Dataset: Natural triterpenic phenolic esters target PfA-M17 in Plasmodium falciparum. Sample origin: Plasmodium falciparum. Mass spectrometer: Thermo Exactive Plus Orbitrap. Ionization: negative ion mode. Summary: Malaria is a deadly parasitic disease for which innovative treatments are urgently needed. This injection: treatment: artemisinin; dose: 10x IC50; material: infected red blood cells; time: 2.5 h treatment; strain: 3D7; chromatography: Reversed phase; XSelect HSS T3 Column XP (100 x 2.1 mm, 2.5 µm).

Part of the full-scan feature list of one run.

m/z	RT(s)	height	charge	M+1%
418.313	1154	5.7e5	-	-
451.316	1154	5.6e5	-	-
307.238	1154	4.8e5	-	-
418.243	1154	4.6e5	-	-
659.472	1154	4.6e5	-	-
299.269	1154	4.5e5	-	-
308.222	1154	4.5e5	-	-
317.199	1154	4.1e5	-	-
652.597	1154	4.1e5	-	-
559.466	1154	3.7e5	-	-
428.311	1154	2.6e6	1	25
661.452	1154	2.3e6	1	36
313.164	1154	2.1e6	1	15
661.561	1154	1.2e6	1	42
702.514	1154	1.2e6	1	38
697.535	1154	1.2e6	1	45
663.468	1154	9.4e5	1	36
575.415	1154	8.9e5	1	42
331.238	1154	7.6e5	-	-
368.206	1154	7.6e5	-	-
304.167	1154	6.8e5	-	-
258.206	1154	5.7e5	-	-
340.231	1154	4.7e5	-	-
605.462	1154	4.1e5	-	-
581.487	1155	1.3e6	1	33
401.264	1155	8.2e5	-	-
410.289	1155	6.3e5	-	-
593.487	1155	5.7e5	-	-
386.238	1155	3.9e5	-	-
291.206	1155	3.8e5	-	-
299.196	1155	3.8e5	-	-
429.295	1155	3.0e6	1	25
356.243	1155	2.3e6	-	-
329.196	1155	1.6e6	1	16
269.175	1155	1.1e6	-	-
351.227	1155	9.7e5	-	-
682.461	1155	4.1e5	-	-
631.477	1156	1.4e6	1	48
495.342	1156	7.3e5	-	-
596.378	1156	5.5e5	-	-
405.251	1156	4.1e5	-	-
426.321	1156	4.0e5	-	-
358.222	1157	2.4e6	1	20
567.399	1157	1.8e6	1	34
386.253	1157	1.3e6	1	25
322.274	1157	6.0e5	-	-
450.321	1157	5.0e5	-	-
438.284	1157	4.6e5	-	-
512.357	1157	4.6e5	-	-
625.513	1157	3.1e6	1	38
559.373	1157	2.8e6	1	35
593.415	1157	2.1e6	1	32
581.415	1157	1.8e6	1	39
567.472	1157	1.8e6	1	33
400.232	1157	1.3e6	1	23
523.373	1157	1.1e6	1	28
603.435	1157	1.1e6	1	39
583.467	1157	9.5e5	-	-
441.331	1157	9.4e5	1	28
456.295	1157	9.2e5	-	-
253.167	1157	8.4e5	-	-
609.409	1157	7.9e5	-	-
551.441	1157	7.7e5	-	-
368.290	1157	7.1e5	-	-
569.415	1157	6.4e5	-	-
440.300	1157	6.4e5	-	-
497.394	1157	6.3e5	-	-
706.534	1157	4.0e5	-	-
522.341	1157	4.0e5	-	-
357.246	1157	3.9e5	-	-
605.487	1157	3.8e5	-	-
582.446	1158	3.4e6	1	31
269.186	1158	2.2e6	1	16
563.404	1158	1.5e6	1	31
442.315	1158	1.4e6	1	24
567.435	1158	1.2e6	1	30
372.237	1158	1.1e6	1	23
578.415	1158	1.1e6	1	33
293.222	1158	8.8e5	-	-
551.404	1158	7.8e5	-	-
329.207	1158	6.1e5	-	-
343.223	1158	5.7e5	-	-
611.425	1158	5.4e5	-	-
535.373	1158	5.1e5	-	-
428.300	1158	4.4e5	-	-
534.389	1158	4.2e5	-	-
607.430	1158	4.1e5	-	-
321.217	1158	3.8e5	-	-
682.498	1158	3.8e5	-	-
345.201	1158	3.8e5	-	-
553.420	1158	2.6e6	1	35
316.248	1158	1.9e6	1	21
666.467	1158	1.3e6	1	38
464.299	1158	4.1e5	-	-
270.206	1159	3.5e6	-	-
583.431	1159	2.2e6	1	31
520.362	1159	1.9e6	1	35
333.217	1159	9.4e5	-	-
496.362	1159	7.7e5	-	-
256.227	1159	7.3e5	-	-
302.232	1159	6.6e5	-	-
564.389	1159	4.8e5	-	-
403.258	1159	4.4e5	-	-
720.550	1159	4.1e5	-	-
293.186	1159	1.3e6	-	-
499.373	1160	3.9e6	1	31
595.430	1160	8.7e5	-	-
395.326	1160	7.6e5	-	-
389.256	1160	7.5e5	-	-
267.207	1160	5.9e5	-	-
291.170	1160	4.9e5	-	-
409.305	1160	4.5e5	-	-
510.389	1160	1.7e6	1	27
577.431	1160	1.2e6	1	35
401.336	1160	1.2e6	-	-
437.336	1160	9.9e5	1	29
369.310	1160	9.7e5	-	-
350.280	1160	8.5e5	-	-
493.363	1160	6.1e5	-	-
357.190	1160	6.1e5	-	-
298.237	1160	6.0e5	-	-
481.363	1160	4.8e5	-	-
411.248	1160	4.4e5	-	-
351.204	1160	4.0e5	-	-
566.415	1160	3.9e5	-	-
369.274	1161	2.2e6	1	21
328.248	1161	1.6e6	1	21
543.399	1161	1.5e6	1	29
498.389	1161	1.4e6	-	-
425.264	1161	1.3e6	1	27
509.394	1161	1.3e6	-	-
511.373	1161	1.2e6	1	26
251.175	1161	9.3e5	-	-
388.269	1161	8.0e5	-	-
483.378	1161	7.0e5	-	-
471.342	1161	6.0e5	-	-
455.384	1161	6.0e5	-	-
302.188	1161	5.7e5	-	-
526.420	1161	5.7e5	-	-
348.199	1161	5.2e5	-	-
541.384	1161	5.2e5	-	-
527.404	1161	4.8e5	-	-
386.217	1161	4.7e5	-	-
416.264	1161	4.4e5	-	-
517.384	1161	4.4e5	-	-
503.368	1161	4.2e5	-	-
322.184	1161	4.1e5	-	-
328.231	1161	4.1e5	-	-
495.378	1161	4.1e5	-	-
556.430	1161	3.7e5	-	-
524.405	1162	3.8e6	1	33
288.217	1162	2.8e6	1	16
363.228	1162	2.4e6	1	22
317.199	1162	1.8e6	-	-
304.192	1162	1.7e6	-	-
399.248	1162	1.2e6	1	23
352.211	1162	1.0e6	-	-
382.222	1162	7.8e5	-	-
319.196	1162	6.5e5	-	-
508.373	1162	6.1e5	-	-
480.342	1162	5.8e5	-	-
508.410	1162	5.5e5	-	-
336.194	1162	5.4e5	-	-
540.399	1162	5.3e5	-	-
264.159	1162	5.2e5	-	-
373.221	1162	4.5e5	-	-
303.196	1162	4.0e5	-	-
485.358	1162	3.9e5	-	-
325.249	1162	2.1e6	1	22
409.342	1162	6.3e5	-	-
349.212	1162	5.7e5	-	-
367.222	1162	5.6e5	-	-
250.144	1162	4.5e5	-	-
391.272	1162	4.0e5	-	-
307.201	1162	3.8e5	-	-
432.329	1163	5.1e5	-	-
268.154	1163	5.0e5	-	-
609.518	1163	3.4e6	1	39
608.535	1163	2.7e6	1	36
415.316	1163	2.4e6	1	24
301.220	1163	1.5e6	-	-
649.488	1163	1.0e6	-	-
576.399	1163	8.4e5	1	38
592.540	1163	7.8e5	1	37
683.493	1163	6.8e5	-	-
543.472	1163	4.6e5	-	-
587.498	1163	4.2e5	-	-
682.461	1163	4.0e5	-	-
668.483	1164	1.6e6	1	37
627.529	1164	1.5e6	1	34
723.561	1164	1.4e6	1	40
647.534	1164	1.0e6	1	43
721.545	1164	9.1e5	1	46
624.529	1164	8.1e5	-	-
656.483	1164	7.9e5	-	-
569.487	1164	7.2e5	-	-
688.487	1164	7.1e5	-	-
716.530	1164	6.6e5	-	-
484.410	1164	4.5e5	-	-
485.430	1164	4.2e5	-	-
